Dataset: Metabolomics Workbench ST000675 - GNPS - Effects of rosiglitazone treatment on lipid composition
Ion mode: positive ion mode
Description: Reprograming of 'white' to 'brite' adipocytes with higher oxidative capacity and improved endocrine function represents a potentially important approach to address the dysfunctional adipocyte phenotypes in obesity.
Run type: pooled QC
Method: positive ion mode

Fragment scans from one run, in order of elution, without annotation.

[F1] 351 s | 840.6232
184.073 (12), 782.571 (100), 840.621 (23)

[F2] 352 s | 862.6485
264.269 (25), 282.280 (2), 490.502 (2), 502.498 (12), 520.510 (92), 538.520 (15), 682.564 (5), 844.617 (100)

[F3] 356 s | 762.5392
577.519 (73), 621.482 (12), 621.512 (2), 703.465 (7), 719.455 (4), 762.534 (100)

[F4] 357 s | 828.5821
146.981 (3), 184.073 (6), 623.507 (7), 645.486 (97), 769.477 (100), 770.573 (15)

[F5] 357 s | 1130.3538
184.070 (16), 482.329 (11), 727.534 (13), 727.590 (26), 729.593 (25), 751.574 (100), 752.573 (20), 828.531 (14), 829.573 (7), 1130.369 (27)

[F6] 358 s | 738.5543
131.009 (2), 184.067 (1), 186.073 (2), 313.271 (14), 522.527 (4), 549.485 (14), 555.474 (4), 555.498 (7), 597.479 (40), 738.557 (100)

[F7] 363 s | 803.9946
123.092 (3), 124.998 (4), 184.074 (97), 185.081 (8), 220.178 (3), 745.471 (10), 758.585 (5), 782.569 (100), 783.568 (87), 784.575 (23)

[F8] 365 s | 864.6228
184.073 (12), 522.526 (14), 526.331 (3), 540.538 (20), 604.538 (5), 806.571 (100), 846.629 (3), 864.633 (31)

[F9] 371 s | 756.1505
125.001 (4), 184.073 (100), 185.077 (3)

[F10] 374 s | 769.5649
184.073 (85), 185.077 (11), 575.490 (5), 586.490 (7), 597.480 (9), 600.505 (10), 628.526 (8), 710.469 (5), 721.485 (13), 758.574 (100)

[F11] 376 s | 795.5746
184.074 (23), 502.335 (3), 601.533 (3), 623.505 (15), 747.498 (15), 784.585 (100), 785.577 (5), 786.604 (8), 787.592 (3), 788.596 (3)

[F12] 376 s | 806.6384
146.981 (7), 184.073 (17), 601.521 (17), 623.502 (80), 747.493 (100), 785.589 (5)

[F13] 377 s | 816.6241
184.073 (43), 631.551 (4), 758.568 (100), 759.571 (6), 760.578 (26), 808.578 (3)

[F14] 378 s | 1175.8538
184.071 (25), 747.572 (21), 758.570 (25), 759.573 (22), 784.576 (100), 785.583 (78), 786.609 (19), 808.598 (32), 809.581 (16), 1175.839 (37)

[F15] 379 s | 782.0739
124.996 (2), 184.075 (100), 185.069 (13), 722.496 (8), 759.563 (5)

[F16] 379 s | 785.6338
86.098 (3), 125.000 (8), 184.073 (100), 185.076 (38), 783.073 (8)

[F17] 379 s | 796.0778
184.073 (60), 623.501 (21), 624.512 (8), 747.495 (27), 748.503 (11), 784.583 (100), 785.595 (82), 786.581 (7), 790.599 (3), 796.084 (18)

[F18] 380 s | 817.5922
184.074 (20), 185.074 (3), 759.572 (13), 761.564 (8), 761.597 (4), 784.575 (3), 808.559 (3), 808.589 (13), 809.582 (8), 817.598 (100)

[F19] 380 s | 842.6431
184.073 (14), 784.586 (100), 842.633 (26)

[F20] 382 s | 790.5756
184.073 (13), 649.520 (37), 790.567 (100)

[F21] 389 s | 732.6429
124.999 (3), 184.073 (100), 185.076 (20), 714.599 (5)

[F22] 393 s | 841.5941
184.071 (21), 185.084 (3), 655.566 (13), 656.571 (100), 782.528 (19), 785.579 (87), 823.641 (15)

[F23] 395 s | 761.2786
86.098 (2), 125.001 (5), 184.073 (100), 185.077 (15), 759.148 (3)

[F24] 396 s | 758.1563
86.097 (2), 124.999 (3), 184.072 (100), 739.607 (4)

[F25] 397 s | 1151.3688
184.072 (8), 599.507 (9), 723.490 (4), 760.590 (100), 761.569 (6), 780.592 (5), 782.545 (43), 782.572 (73), 783.585 (3), 1151.376 (37)

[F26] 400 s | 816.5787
184.073 (48), 611.544 (7), 631.572 (25), 633.523 (29), 757.512 (87), 760.586 (100), 786.609 (7)

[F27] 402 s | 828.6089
86.094 (1), 184.074 (17), 769.475 (1), 769.508 (1), 770.602 (23), 828.613 (100)

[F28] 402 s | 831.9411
184.074 (57), 528.342 (7), 649.508 (35), 773.493 (14), 773.531 (17), 786.586 (13), 786.622 (8), 810.608 (100), 811.602 (74), 812.631 (9)

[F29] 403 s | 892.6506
184.068 (26), 810.582 (24), 834.616 (100), 836.614 (39), 874.680 (71), 889.780 (20)

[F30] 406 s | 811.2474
125.000 (3), 184.073 (100), 185.076 (7)
